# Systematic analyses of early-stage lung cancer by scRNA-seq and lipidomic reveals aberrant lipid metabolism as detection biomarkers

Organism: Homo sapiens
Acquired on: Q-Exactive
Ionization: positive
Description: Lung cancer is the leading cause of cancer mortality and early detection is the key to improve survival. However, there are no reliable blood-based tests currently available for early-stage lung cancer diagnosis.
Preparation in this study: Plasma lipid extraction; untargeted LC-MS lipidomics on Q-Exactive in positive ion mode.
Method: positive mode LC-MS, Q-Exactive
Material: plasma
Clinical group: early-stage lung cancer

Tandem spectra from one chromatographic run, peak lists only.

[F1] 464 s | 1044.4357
**major [above 20% of base peak]** 184.0741,86.0974
**moderate [5-20%]** 125.0004
**minor [below 5%]** 198.0900,185.0777

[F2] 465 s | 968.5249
**major [above 20% of base peak]** 184.0741,86.0974
**moderate [5-20%]** 125.0005,968.5238
**minor [below 5%]** 185.0781,91.9328,932.5398,71.0737,259.1707,98.9849,104.1075

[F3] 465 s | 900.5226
**major [above 20% of base peak]** 184.0741,86.0974
**moderate [5-20%]** 900.5133,643.4898,125.0002
**minor [below 5%]** 644.4977,146.9822,864.5544,71.0738,91.9300,841.4445,104.1072

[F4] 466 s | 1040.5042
**major [above 20% of base peak]** 184.0740,86.0973
**moderate [5-20%]** 125.0004,91.9292,185.0775
**minor [below 5%]** 198.0895,1004.5196

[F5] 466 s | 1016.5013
**major [above 20% of base peak]** 184.0740,86.0973,1016.4908
**moderate [5-20%]** 125.0004,185.0772,91.9281,91.9340
**minor [below 5%]** 71.0739,198.0887,980.5057,210.8479

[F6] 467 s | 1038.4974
**major [above 20% of base peak]** 184.0741,86.0973
**moderate [5-20%]** 1038.4819,125.0003,185.0770

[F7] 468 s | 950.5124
**major [above 20% of base peak]** 184.0741,86.0973
**moderate [5-20%]** 950.5134,125.0003,185.0779,91.9293
**minor [below 5%]** 198.0896,71.0736,914.5245

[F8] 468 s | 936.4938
**major [above 20% of base peak]** 184.0741,86.0973
**moderate [5-20%]** 936.4909,125.0004,185.0779,163.1128
**minor [below 5%]** 91.9294,878.5206,900.5072,219.1754,415.1760,528.3046,104.1079,107.0499

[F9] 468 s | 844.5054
**major [above 20% of base peak]** 184.0741,86.0973
**moderate [5-20%]** 844.5013,125.0005
**minor [below 5%]** 60.0817,91.9324,185.0780

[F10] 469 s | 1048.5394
**major [above 20% of base peak]** 184.0740,86.0973
**moderate [5-20%]** 125.0005,185.0775

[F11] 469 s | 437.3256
**major [above 20% of base peak]** 437.3250,102.1285
**moderate [5-20%]** 91.9307
**minor [below 5%]** 59.0612,88.1126,430.3181,341.3777,363.2553,241.0841,250.2377,321.7077,239.1473,163.8121,149.0808,178.1504,67.9981,71.0862,90.8910,113.9272,73.0292,66.9178

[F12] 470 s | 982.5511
**major [above 20% of base peak]** 184.0741,86.0973
**moderate [5-20%]** 125.0005,982.5573,185.0777
**minor [below 5%]** 91.9302,98.9849,259.1701,104.1076

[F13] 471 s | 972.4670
**major [above 20% of base peak]** 184.0741,86.0973
**moderate [5-20%]** 125.0004,185.0777

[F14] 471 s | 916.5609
**major [above 20% of base peak]** 184.0741
**moderate [5-20%]** 86.0974,91.9319,125.0006,185.0773
**minor [below 5%]** 848.5585

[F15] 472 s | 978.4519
**major [above 20% of base peak]** 184.0741,86.0973
**moderate [5-20%]** 125.0005,978.4420,91.9297,185.0768

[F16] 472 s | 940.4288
**major [above 20% of base peak]** 184.0742
**moderate [5-20%]** 86.0972,940.4304,125.0006,185.0771,91.9294
**minor [below 5%]** 219.1752

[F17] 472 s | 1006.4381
**major [above 20% of base peak]** 184.0741,86.0973
**moderate [5-20%]** 125.0005,1006.4465
**minor [below 5%]** 185.0775,71.0737,198.0896,98.9848

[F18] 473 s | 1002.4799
**major [above 20% of base peak]** 184.0741,86.0973,1002.4783
**moderate [5-20%]** 125.0003
**minor [below 5%]** 185.0772,91.9285,198.0899,104.1077

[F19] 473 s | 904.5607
**major [above 20% of base peak]** 184.0741,86.0973
**moderate [5-20%]** 125.0003
**minor [below 5%]** 185.0775,91.9290,104.1076

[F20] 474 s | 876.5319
**major [above 20% of base peak]** 184.0740
**moderate [5-20%]** 86.0973,876.5306,125.0004
**minor [below 5%]** 185.0777

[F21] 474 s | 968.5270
**major [above 20% of base peak]** 184.0741,86.0974
**moderate [5-20%]** 125.0004,968.5248,185.0773
**minor [below 5%]** 91.9315,98.9849,932.5306,198.0900

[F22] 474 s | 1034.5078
**major [above 20% of base peak]** 184.0741,86.0973,1034.5071
**moderate [5-20%]** 125.0004,185.0771
**minor [below 5%]** 91.9329,98.9847,104.1076

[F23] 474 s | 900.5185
**major [above 20% of base peak]** 184.0740,86.0973
**moderate [5-20%]** 900.5091,643.4935,644.4949,125.0001,146.9823,91.9344,91.9281
**minor [below 5%]** 841.4240,185.0763,803.1680,464.7123,330.7610

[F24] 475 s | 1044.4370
**major [above 20% of base peak]** 184.0740,86.0973
**moderate [5-20%]** 1044.4431,125.0003,185.0769
**minor [below 5%]** 91.9341,198.0893,91.9280

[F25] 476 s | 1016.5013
**major [above 20% of base peak]** 184.0741,86.0974,1016.4863
**moderate [5-20%]** 125.0005,91.9333
**minor [below 5%]** 71.0737,185.0779,198.0889

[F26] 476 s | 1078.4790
**major [above 20% of base peak]** 184.0741,86.0973
**moderate [5-20%]** 1078.4813,125.0006,185.0776
**minor [below 5%]** 1042.4973

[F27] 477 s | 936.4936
**major [above 20% of base peak]** 184.0741,86.0974
**moderate [5-20%]** 936.4940,125.0005,878.5339,185.0771
**minor [below 5%]** 900.5085,877.5291

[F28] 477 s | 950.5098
**major [above 20% of base peak]** 184.0741,86.0974,950.5075
**moderate [5-20%]** 125.0003,185.0781,91.9318
**minor [below 5%]** 914.5197,198.0900

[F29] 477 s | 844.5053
**major [above 20% of base peak]** 184.0741,86.0973
**moderate [5-20%]** 844.5025,125.0006,91.9298
**minor [below 5%]** 60.0818

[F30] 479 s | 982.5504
**major [above 20% of base peak]** 184.0741,86.0973
**moderate [5-20%]** 125.0003,185.0771
**minor [below 5%]** 91.9282,91.9344,71.0738

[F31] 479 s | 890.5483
**major [above 20% of base peak]** 184.0742,86.0973
**moderate [5-20%]** 890.5446,125.0006
**minor [below 5%]** 91.9290,185.0768

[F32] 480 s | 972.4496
**major [above 20% of base peak]** 184.0741,86.0974
**moderate [5-20%]** 125.0005,185.0776
**minor [below 5%]** 71.0738,936.5027,104.1076

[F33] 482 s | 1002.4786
**major [above 20% of base peak]** 184.0741,86.0973,1002.4772
**moderate [5-20%]** 125.0005,185.0771
**minor [below 5%]** 91.9286,98.9848

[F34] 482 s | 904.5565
**major [above 20% of base peak]** 184.0740,86.0973
**moderate [5-20%]** 125.0005,91.9295
**minor [below 5%]** 185.0778

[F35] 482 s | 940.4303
**major [above 20% of base peak]** 184.0742,86.0973
**moderate [5-20%]** 125.0005,940.4351,185.0771
**minor [below 5%]** 91.9288

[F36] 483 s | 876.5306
**major [above 20% of base peak]** 184.0741
**moderate [5-20%]** 86.0973,125.0004,876.5312
**minor [below 5%]** 185.0773

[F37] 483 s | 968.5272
**major [above 20% of base peak]** 184.0740,86.0973
**moderate [5-20%]** 125.0003,968.5239
**minor [below 5%]** 185.0776,71.0737,932.5355,91.9286,104.1074,98.9848

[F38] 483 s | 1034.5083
**major [above 20% of base peak]** 184.0739,86.0973
**moderate [5-20%]** 1034.5067,125.0003,91.9318,185.0770
**minor [below 5%]** 98.9849

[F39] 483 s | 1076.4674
**major [above 20% of base peak]** 184.0740,86.0973
**moderate [5-20%]** 125.0004,1076.4722,1040.4919
**minor [below 5%]** 185.0772,98.9848

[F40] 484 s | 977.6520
**major [above 20% of base peak]** 184.0741,86.0973
**moderate [5-20%]** 125.0007,91.9320
**minor [below 5%]** 942.4797,185.0771
